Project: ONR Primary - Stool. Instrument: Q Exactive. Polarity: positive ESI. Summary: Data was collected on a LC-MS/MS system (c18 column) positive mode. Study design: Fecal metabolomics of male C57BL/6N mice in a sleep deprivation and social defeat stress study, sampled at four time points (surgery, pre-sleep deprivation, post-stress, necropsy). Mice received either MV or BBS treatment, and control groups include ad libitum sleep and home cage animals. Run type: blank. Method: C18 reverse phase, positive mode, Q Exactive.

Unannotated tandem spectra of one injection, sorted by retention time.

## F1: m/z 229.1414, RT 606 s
[
229.141	1.00
161.165	0.07
187.923	0.06
74.947	0.05
66.084	0.05
]

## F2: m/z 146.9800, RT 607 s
[
123.964	1.00
64.928	0.20
124.015	0.19
122.019	0.07
105.954	0.07
119.086	0.03
130.029	0.03
146.981	0.03
64.955	0.02
142.025	0.02
100.985	0.02
105.070	0.01
64.950	0.01
]

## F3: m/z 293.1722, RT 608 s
[
293.171	1.00
229.075	0.13
275.161	0.08
266.280	0.07
224.229	0.07
70.016	0.05
]

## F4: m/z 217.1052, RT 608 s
[
217.105	1.00
151.937	0.18
159.116	0.07
147.953	0.06
114.998	0.05
151.142	0.05
]

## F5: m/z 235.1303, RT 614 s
[
235.130	1.00
169.212	0.06
]

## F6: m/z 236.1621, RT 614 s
[
236.162	1.00
212.831	0.06
74.958	0.06
50.937	0.06
]

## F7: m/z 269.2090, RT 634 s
[
269.209	1.00
95.086	0.13
69.070	0.11
155.143	0.11
81.070	0.10
85.101	0.09
71.086	0.09
83.086	0.09
57.070	0.08
245.849	0.06
104.114	0.06
113.080	0.05
76.012	0.05
60.020	0.04
]

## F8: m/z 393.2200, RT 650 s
[
329.177	1.00
347.188	0.38
309.151	0.27
311.166	0.20
307.135	0.19
327.161	0.16
372.750	0.06
145.873	0.05
59.088	0.04
]

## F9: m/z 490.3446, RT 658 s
[
347.177	1.00
235.051	0.39
291.114	0.36
403.239	0.32
459.299	0.15
57.070	0.10
418.373	0.07
]

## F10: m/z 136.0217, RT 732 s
[
136.022	1.00
94.065	0.05
54.034	0.05
127.868	0.03
67.055	0.02
]

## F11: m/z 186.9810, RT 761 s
[
122.965	1.00
88.021	0.50
145.981	0.35
121.966	0.11
104.954	0.06
154.954	0.06
120.965	0.06
62.929	0.05
52.904	0.05
56.926	0.04
]

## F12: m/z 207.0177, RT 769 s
[
115.964	1.00
133.975	0.34
184.001	0.10
165.991	0.07
165.113	0.06
116.972	0.06
156.991	0.05
124.087	0.01
148.087	0.01
]

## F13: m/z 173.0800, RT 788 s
[
173.080	1.00
132.081	0.12
90.939	0.06
69.915	0.06
57.070	0.05
]

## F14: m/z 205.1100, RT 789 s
[
113.964	1.00
131.974	0.36
205.109	0.24
163.098	0.21
154.990	0.11
72.937	0.10
124.087	0.04
164.082	0.04
146.070	0.03
177.102	0.03
55.935	0.02
]

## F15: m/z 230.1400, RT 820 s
[
230.142	1.00
148.087	0.26
189.114	0.09
70.967	0.05
]

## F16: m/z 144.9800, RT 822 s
[
121.966	1.00
62.929	0.20
103.956	0.10
144.982	0.05
]

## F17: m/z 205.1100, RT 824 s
[
113.964	1.00
131.974	0.39
205.108	0.24
163.098	0.21
72.937	0.11
154.990	0.08
164.082	0.06
122.072	0.04
162.102	0.04
177.114	0.03
58.066	0.03
123.055	0.03
163.086	0.03
90.948	0.03
163.123	0.03
164.118	0.02
188.081	0.02
121.076	0.02
164.093	0.02
160.087	0.02
189.091	0.01
187.098	0.01
123.044	0.01
135.092	0.01
124.087	0.01
148.087	0.01
147.092	0.01
136.087	0.01
]

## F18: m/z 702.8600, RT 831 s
[
226.952	1.00
158.964	0.59
90.977	0.58
362.926	0.14
294.938	0.05
430.915	0.02
386.913	0.02
618.683	0.01
539.535	0.01
217.076	0.01
128.891	0.01
]

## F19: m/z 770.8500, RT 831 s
[
226.952	1.00
158.964	0.51
90.977	0.45
362.928	0.12
294.939	0.05
391.447	0.02
102.858	0.02
137.828	0.01
71.945	0.01
53.972	0.01
]

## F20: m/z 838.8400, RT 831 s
[
226.952	1.00
158.964	0.54
90.977	0.42
362.928	0.17
430.913	0.10
133.957	0.02
217.120	0.02
188.917	0.02
175.149	0.02
]

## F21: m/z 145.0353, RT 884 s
[
122.019	1.00
84.960	0.22
121.966	0.16
97.008	0.10
102.970	0.04
62.929	0.03
145.035	0.03
78.997	0.03
104.009	0.02
120.024	0.02
103.955	0.02
120.980	0.01
]

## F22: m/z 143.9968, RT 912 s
[
84.960	1.00
122.019	0.45
120.024	0.32
102.970	0.18
97.008	0.12
120.981	0.06
121.966	0.04
78.997	0.03
102.013	0.02
56.965	0.02
102.948	0.02
125.964	0.01
143.997	0.01
]

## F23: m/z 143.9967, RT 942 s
[
84.960	1.00
122.019	0.47
120.024	0.32
102.970	0.20
97.008	0.14
120.981	0.07
78.997	0.04
121.966	0.03
56.965	0.02
102.013	0.02
71.952	0.02
]

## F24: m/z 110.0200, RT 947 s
[
87.004	1.00
96.009	0.11
72.937	0.10
60.954	0.04
]
